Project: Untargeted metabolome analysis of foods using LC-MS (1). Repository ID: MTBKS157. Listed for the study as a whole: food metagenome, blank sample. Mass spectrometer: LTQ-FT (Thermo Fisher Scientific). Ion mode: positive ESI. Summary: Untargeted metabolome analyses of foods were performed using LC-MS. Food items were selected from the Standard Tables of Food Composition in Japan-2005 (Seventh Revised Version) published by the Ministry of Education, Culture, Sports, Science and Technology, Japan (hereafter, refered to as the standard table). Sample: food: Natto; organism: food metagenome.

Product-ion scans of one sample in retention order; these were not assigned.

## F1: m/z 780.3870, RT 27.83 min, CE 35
437.232  100
762.351  41
744.446  10
675.392  10
419.227  6
554.329  5
243.113  4
536.381  4
350.267  3
637.520  3

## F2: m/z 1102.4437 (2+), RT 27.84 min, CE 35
1996.965  100
1853.142  10
1988.599  9
1993.478  7
1991.641  5
1769.091  5
1922.206  4
1858.036  4
1938.812  4
1980.487  4

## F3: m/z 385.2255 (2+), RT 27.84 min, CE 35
557.395  100
213.058  23
279.158  19
375.757  10
185.137  6
368.374  5
376.584  5
270.259  5
187.101  4
367.433  3

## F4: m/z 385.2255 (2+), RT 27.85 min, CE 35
557.432  100
279.269  33
212.996  31
376.414  12
368.222  9
185.096  8
270.221  5
365.693  4
556.292  4
375.538  4

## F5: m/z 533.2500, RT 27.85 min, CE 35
515.330  100
402.295  48
524.511  43
432.436  35
384.174  32
376.867  20
334.157  16
433.271  16
514.591  11
405.340  9

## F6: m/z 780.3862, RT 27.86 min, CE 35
437.256  100
762.367  38
675.357  9
744.380  7
419.199  7
243.132  5
332.355  4
536.311  3
554.365  3
225.171  3

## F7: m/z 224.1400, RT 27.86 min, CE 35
178.060  100
207.163  29
179.117  14
121.007  10
161.158  6
206.068  5
135.016  5
119.944  5

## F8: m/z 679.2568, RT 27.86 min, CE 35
661.346  100
433.300  81
415.287  37
660.580  26
432.295  21
247.149  19
643.417  18
512.240  14
397.298  10
332.195  10

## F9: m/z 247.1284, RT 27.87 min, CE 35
228.998  100
201.087  44
210.855  23
212.060  10
182.946  6
132.051  4
187.010  3
230.103  3

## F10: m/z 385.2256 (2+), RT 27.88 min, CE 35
557.448  100
279.184  37
213.006  29
185.136  8
376.053  6
270.335  4
376.784  4
242.286  4
368.237  3
367.218  3

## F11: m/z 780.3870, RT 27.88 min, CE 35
437.307  100
762.374  37
744.380  9
675.401  6
419.305  5
243.120  5
536.338  5
554.367  4
332.366  3

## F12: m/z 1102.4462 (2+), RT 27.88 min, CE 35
1966.951  100
1977.915  83
1990.113  45
1993.874  23
1905.616  18
1979.735  18
1954.924  17
1902.944  12
1954.078  12
1998.599  8

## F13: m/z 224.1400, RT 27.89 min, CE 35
178.055  100
207.039  30
179.075  17
121.050  13
119.979  6
206.146  6
161.142  5
135.089  5
189.150  3
162.996  2

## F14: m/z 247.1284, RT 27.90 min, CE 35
229.007  100
201.109  41
210.840  27
212.041  10
183.063  6
187.052  3
132.077  3
230.105  3

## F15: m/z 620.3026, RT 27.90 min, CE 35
377.219  100
603.350  65
602.326  21
245.079  19
505.348  17
601.334  13
488.346  10
360.216  8
217.114  7
585.376  7

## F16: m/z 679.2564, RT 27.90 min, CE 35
661.341  100
433.228  78
415.298  44
432.300  31
643.364  21
660.315  20
247.142  20
514.307  18
530.328  14
512.191  13

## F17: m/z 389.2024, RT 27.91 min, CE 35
371.264  100
372.215  37
380.058  11
356.304  11
354.155  5
338.288  5
260.256  5
370.191  4
240.116  4
131.997  4

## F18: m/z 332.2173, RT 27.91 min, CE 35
315.193  100
214.112  83
213.069  29
323.819  11
202.087  6
316.302  5
186.104  4
185.042  4
310.184  3
324.666  2

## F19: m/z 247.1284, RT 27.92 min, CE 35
228.976  100
201.168  40
210.890  26
212.019  9
182.983  6
230.138  4
186.989  4
132.063  3

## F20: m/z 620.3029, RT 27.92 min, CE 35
377.298  100
603.352  60
602.461  25
505.339  19
245.164  14
488.324  13
601.392  12
217.111  7
360.208  7
471.317  6

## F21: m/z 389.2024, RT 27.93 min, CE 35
371.196  100
372.140  44
380.430  14
356.307  8
338.333  7
357.303  4
258.207  4
354.157  4
213.098  4
132.000  3

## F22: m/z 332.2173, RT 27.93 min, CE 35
315.149  100
214.134  72
323.943  49
213.017  27
316.167  12
119.961  12
202.086  11
259.721  9
260.967  6
258.888  5

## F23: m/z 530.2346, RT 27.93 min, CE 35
230.175  100
513.348  21
512.389  18
331.210  12
301.093  9
521.485  6
520.780  5
213.071  5
417.431  5
511.306  5

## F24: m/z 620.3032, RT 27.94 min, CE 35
377.245  100
603.443  62
602.520  32
505.362  22
488.404  18
245.097  17
601.545  12
585.195  8
360.268  8
357.308  7

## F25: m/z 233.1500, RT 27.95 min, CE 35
215.024  100
187.109  49
132.047  12
73.915  4

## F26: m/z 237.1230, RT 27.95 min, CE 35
119.955  100
219.081  5
220.064  4
191.149  4

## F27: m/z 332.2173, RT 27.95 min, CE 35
315.174  100
213.991  52
213.163  36
323.920  32
202.027  11
129.070  6
186.236  5
316.236  5
326.977  5
185.062  5

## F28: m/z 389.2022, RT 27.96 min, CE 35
371.248  100
372.179  46
356.297  17
338.260  14
379.945  12
357.399  9
258.234  8
353.047  5
260.216  5
354.035  4

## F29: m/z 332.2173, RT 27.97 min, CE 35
213.078  100
314.292  72
185.050  9
322.738  3
227.001  2

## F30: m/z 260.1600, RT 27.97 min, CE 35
242.170  100
243.180  76

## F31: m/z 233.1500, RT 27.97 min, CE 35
215.052  100
187.077  50
131.994  16
73.957  5

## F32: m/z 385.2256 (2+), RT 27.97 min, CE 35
557.419  100
213.045  31
279.236  29
558.434  8
185.086  7

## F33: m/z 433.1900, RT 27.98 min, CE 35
415.242  100
397.250  39
414.393  29
350.836  28
369.123  24
247.209  22
302.139  14
343.229  12
303.181  11
426.833  8

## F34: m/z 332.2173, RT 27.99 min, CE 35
213.105  100
314.210  66
185.010  8
322.750  4
226.998  2

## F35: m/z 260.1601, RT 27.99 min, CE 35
242.188  100
243.110  79

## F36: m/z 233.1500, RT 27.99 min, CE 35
215.024  100
187.077  44
131.974  15
73.917  4

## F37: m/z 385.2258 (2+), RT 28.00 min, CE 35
557.379  100
213.020  32
279.261  31
558.430  15
185.096  8
376.316  3

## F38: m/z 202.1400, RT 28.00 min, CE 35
156.073  100
184.086  2

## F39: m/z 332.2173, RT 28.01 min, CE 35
213.016  100
314.282  71
185.075  8
226.981  4

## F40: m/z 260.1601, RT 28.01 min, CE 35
242.144  100
243.187  87

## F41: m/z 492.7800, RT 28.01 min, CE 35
372.227  100
242.189  62
484.401  48
474.245  32
344.215  32
454.421  29
372.880  29
399.980  23
483.519  19
197.219  18

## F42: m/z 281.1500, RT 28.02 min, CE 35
182.005  100
135.963  61
264.137  57
235.087  29
262.979  15
120.048  7
236.159  5

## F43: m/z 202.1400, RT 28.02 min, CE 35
156.046  100
184.068  2

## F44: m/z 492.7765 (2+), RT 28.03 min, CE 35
743.445  100
744.519  23
372.345  14
531.394  9
242.208  8
344.190  5
484.215  4
454.244  3
725.651  2

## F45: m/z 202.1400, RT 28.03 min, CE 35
156.075  100
184.100  3

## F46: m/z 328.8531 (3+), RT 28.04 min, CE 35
372.453  100
531.367  45
436.513  42
227.691  41
401.801  29
419.551  27
344.363  13
532.408  13
410.735  9
427.520  8

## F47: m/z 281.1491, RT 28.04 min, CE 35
182.009  100
135.959  60
264.050  55
235.072  29
263.014  22
119.952  6
236.087  5
272.264  3

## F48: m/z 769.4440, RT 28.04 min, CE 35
557.368  100
751.413  4
664.479  3

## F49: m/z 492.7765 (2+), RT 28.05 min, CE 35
743.468  100
744.538  26
372.397  14
242.152  12
531.380  8
484.177  6
454.328  5
344.257  3
400.036  2
474.353  2

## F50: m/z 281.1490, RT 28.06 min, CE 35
182.096  100
264.150  56
135.970  55
235.081  25
263.020  16
119.968  4
236.138  3
272.894  2

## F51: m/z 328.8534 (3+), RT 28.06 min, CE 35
372.326  100
227.646  46
531.411  41
436.414  32
401.801  25
419.492  17
410.496  8
344.406  7
362.999  6
242.168  6

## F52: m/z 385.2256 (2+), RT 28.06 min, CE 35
557.375  100
213.013  35
279.242  33
558.369  19
185.101  7
376.432  3

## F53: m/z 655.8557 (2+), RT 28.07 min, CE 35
549.072  100
647.144  64
742.429  12
604.629  8
628.489  8
589.594  7
638.391  6
599.722  5
743.487  5
598.855  5

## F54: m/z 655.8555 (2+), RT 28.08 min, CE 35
549.060  100
647.151  79
742.508  13
604.664  8
1096.688  8
628.415  7
589.602  6
638.308  6
599.547  6
633.979  5

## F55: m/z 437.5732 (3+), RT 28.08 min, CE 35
548.961  100
366.347  95
272.148  33
604.531  11
214.977  8
419.224  6
726.549  5
297.904  5
428.177  5
420.235  4

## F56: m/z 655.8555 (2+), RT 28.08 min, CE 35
549.084  100
647.155  76
742.499  13
599.591  9
549.996  9
589.609  9
648.096  7
634.132  7
628.568  5
1096.619  5

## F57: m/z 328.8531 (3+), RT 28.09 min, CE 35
372.325  100
531.413  43
227.690  42
436.342  36
401.806  28
419.499  22
363.068  11
344.223  9
242.181  7
532.427  7

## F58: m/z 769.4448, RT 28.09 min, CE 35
557.362  100
751.470  3
664.562  3

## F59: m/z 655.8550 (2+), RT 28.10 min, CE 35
549.040  100
647.156  72
742.569  12
589.551  8
628.436  7
1096.659  6
599.403  6
638.363  5
634.124  5
600.055  4

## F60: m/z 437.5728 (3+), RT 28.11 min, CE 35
548.977  100
366.305  97
272.124  29
215.058  8
604.451  7
297.966  5
597.461  5
726.520  4
419.402  4
420.283  3

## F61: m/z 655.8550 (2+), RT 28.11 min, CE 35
549.051  100
647.174  72
742.514  11
634.168  8
628.423  7
549.980  7
589.578  7
1096.618  6
648.058  5
599.599  5

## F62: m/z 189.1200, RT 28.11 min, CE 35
142.986  100
170.995  100
132.070  22

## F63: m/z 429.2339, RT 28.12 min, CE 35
245.191  100
328.408  18
411.215  8
420.437  5
335.364  5
410.310  3
314.806  3
187.020  3
225.062  2

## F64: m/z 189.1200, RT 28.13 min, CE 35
170.936  100
142.975  95
132.044  19

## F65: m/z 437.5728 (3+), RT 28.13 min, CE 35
548.958  100
366.350  96
272.158  25
604.473  9
215.161  8
726.488  5
428.070  5
420.225  4
419.254  3
297.957  3

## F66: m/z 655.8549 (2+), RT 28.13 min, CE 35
647.157  100
548.945  94
549.596  51
742.483  15
648.042  11
604.724  9
634.167  9
628.382  9
589.690  8
1096.617  8

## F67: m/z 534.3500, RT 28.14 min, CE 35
516.271  100
515.304  59
402.183  41
415.177  37
403.284  24
384.151  22
315.212  13
385.220  13
524.580  12
316.205  11

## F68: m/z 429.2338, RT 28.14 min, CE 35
245.131  100
328.343  25
411.365  11
420.441  9
187.165  4
225.160  4
416.801  3
412.321  3
353.146  3
410.206  2

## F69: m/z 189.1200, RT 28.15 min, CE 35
170.950  100
143.085  97
132.057  17

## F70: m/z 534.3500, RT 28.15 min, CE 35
516.313  100
415.137  39
403.273  25
515.465  25
402.137  15
385.252  15
498.262  12
384.096  11
245.121  10
346.245  8

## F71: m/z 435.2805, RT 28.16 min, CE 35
417.230  100
425.893  100
418.322  52
175.103  47
400.403  46
261.176  33
404.770  33
272.334  32
416.426  28
254.261  25

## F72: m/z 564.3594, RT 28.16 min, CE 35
546.338  100
332.153  50
547.437  29
543.530  24
402.243  24
530.544  22
545.303  21
556.009  21
528.272  20
554.992  19

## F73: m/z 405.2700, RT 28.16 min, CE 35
387.266  100
369.029  21
274.086  19
395.883  18
341.169  11
247.047  7
376.197  6
392.678  5
361.200  5
320.074  4

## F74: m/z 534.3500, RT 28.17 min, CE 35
516.267  100
415.126  40
403.179  33
515.429  21
402.122  16
385.182  15
498.419  10
384.147  9
316.223  9
387.138  8

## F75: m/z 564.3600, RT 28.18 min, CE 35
546.232  100
554.774  92
332.077  86
555.636  67
528.330  58
213.134  41
402.377  40
544.698  39
502.198  37
547.545  33

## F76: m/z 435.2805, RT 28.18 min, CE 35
417.178  100
426.380  35
335.398  32
217.184  29
304.162  29
399.051  24
425.717  22
418.111  19
247.109  17
400.244  16

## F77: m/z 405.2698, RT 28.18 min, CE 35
387.180  100
369.227  28
274.139  26
395.807  22
341.022  13
276.230  12
392.856  9
375.716  7
359.246  7
256.046  6

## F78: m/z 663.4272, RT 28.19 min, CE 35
332.158  100
645.349  35
212.991  20
533.412  19
314.212  17
646.359  13
644.417  10
534.427  10
627.310  9
475.235  7

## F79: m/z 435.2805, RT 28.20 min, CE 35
417.257  100
418.452  49
399.256  48
425.785  43
174.978  43
400.255  39
403.819  23
261.147  18
303.890  18
426.803  17

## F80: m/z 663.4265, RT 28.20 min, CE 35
332.071  100
213.007  22
645.393  16
314.310  14
557.806  7
646.299  6
644.118  5
604.258  4
654.514  4
534.506  4

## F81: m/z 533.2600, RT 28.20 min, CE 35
515.249  100
402.260  65
384.159  29
405.202  16
315.085  13
334.188  11
316.217  9
497.368  9
479.324  7
524.218  5

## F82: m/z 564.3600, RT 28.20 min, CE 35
546.334  100
545.528  99
416.357  96
554.889  56
528.326  44
529.321  40
555.639  37
547.475  36
398.389  28
417.426  27

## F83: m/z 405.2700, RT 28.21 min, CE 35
387.301  100
273.987  28
341.174  27
369.259  24
395.817  21
399.104  21
219.057  13
348.291  12
389.269  11
292.759  10

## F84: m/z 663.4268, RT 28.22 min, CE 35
332.190  100
645.496  18
213.102  17
644.841  16
314.214  9
534.430  7
557.519  7
646.426  5
437.273  5
530.376  5

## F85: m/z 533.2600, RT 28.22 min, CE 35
515.271  100
402.223  67
384.209  33
315.088  15
405.237  14
334.180  12
497.264  10
316.229  9
479.373  7
367.168  5

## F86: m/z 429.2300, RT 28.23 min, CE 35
245.180  100
328.403  14
419.715  12
411.340  9
420.494  7
410.312  6
225.093  5
423.015  3
369.309  2
393.010  2

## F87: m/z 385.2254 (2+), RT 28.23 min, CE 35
557.400  100
279.234  52
376.031  48
463.306  27
213.127  26
456.546  25
253.042  24
286.173  23
558.546  14
512.575  12

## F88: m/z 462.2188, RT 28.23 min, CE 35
331.135  100
444.320  76
426.106  19
443.347  16
313.145  13
158.991  10
318.105  9
260.055  7
303.203  6
186.872  5

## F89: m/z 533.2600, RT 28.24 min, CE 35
515.321  100
402.151  62
384.093  32
405.221  14
315.119  12
497.360  12
334.208  12
316.220  10
479.168  6
367.123  6

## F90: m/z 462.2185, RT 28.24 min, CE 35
331.088  100
444.282  72
443.473  18
426.129  18
313.119  13
159.064  11
260.088  7
318.171  6
303.116  6
416.189  5

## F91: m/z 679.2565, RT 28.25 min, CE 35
433.092  100
661.328  97
415.222  39
564.470  26
660.498  21
643.392  20
247.098  20
348.333  15
530.254  12
512.363  11

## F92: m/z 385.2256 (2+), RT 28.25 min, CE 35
557.397  100
279.163  40
213.029  26
375.908  24
253.171  19
376.750  13
365.680  12
185.065  10
456.431  10
286.230  7

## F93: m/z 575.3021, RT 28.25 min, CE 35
557.239  100
443.212  67
349.192  31
331.231  16
558.223  16
217.052  10
227.174  8
540.295  6
460.457  6
342.194  6

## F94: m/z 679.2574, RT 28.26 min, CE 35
661.369  100
433.177  96
415.182  52
564.329  28
643.211  21
247.151  20
660.590  19
348.269  14
397.229  12
432.162  11

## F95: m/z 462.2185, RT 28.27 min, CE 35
331.069  100
444.278  67
443.310  18
426.262  17
313.137  16
159.014  13
303.136  9
416.305  9
453.123  6
318.168  5

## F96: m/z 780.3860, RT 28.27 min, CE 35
437.329  100
762.337  39
675.354  9
744.441  8
419.228  7
536.304  4
554.324  3
243.112  3
637.348  2
332.137  2

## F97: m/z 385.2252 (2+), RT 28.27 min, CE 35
557.363  100
279.262  37
213.077  28
185.117  7
375.672  7
253.159  6
252.162  4
376.502  4
373.591  3
296.271  3

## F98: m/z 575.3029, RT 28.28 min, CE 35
557.263  100
443.274  77
349.182  25
558.343  20
331.201  17
342.220  8
460.311  6
566.104  6
425.156  6
217.071  5

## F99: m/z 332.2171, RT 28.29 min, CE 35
315.265  100
213.992  95
213.073  57
324.183  56
186.108  12
297.895  6
305.076  6
327.715  6
185.073  5
209.158  5

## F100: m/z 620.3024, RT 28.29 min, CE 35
377.233  100
603.329  71
602.335  22
505.318  22
245.178  19
488.340  17
217.203  9
585.335  9
443.343  8
360.283  6
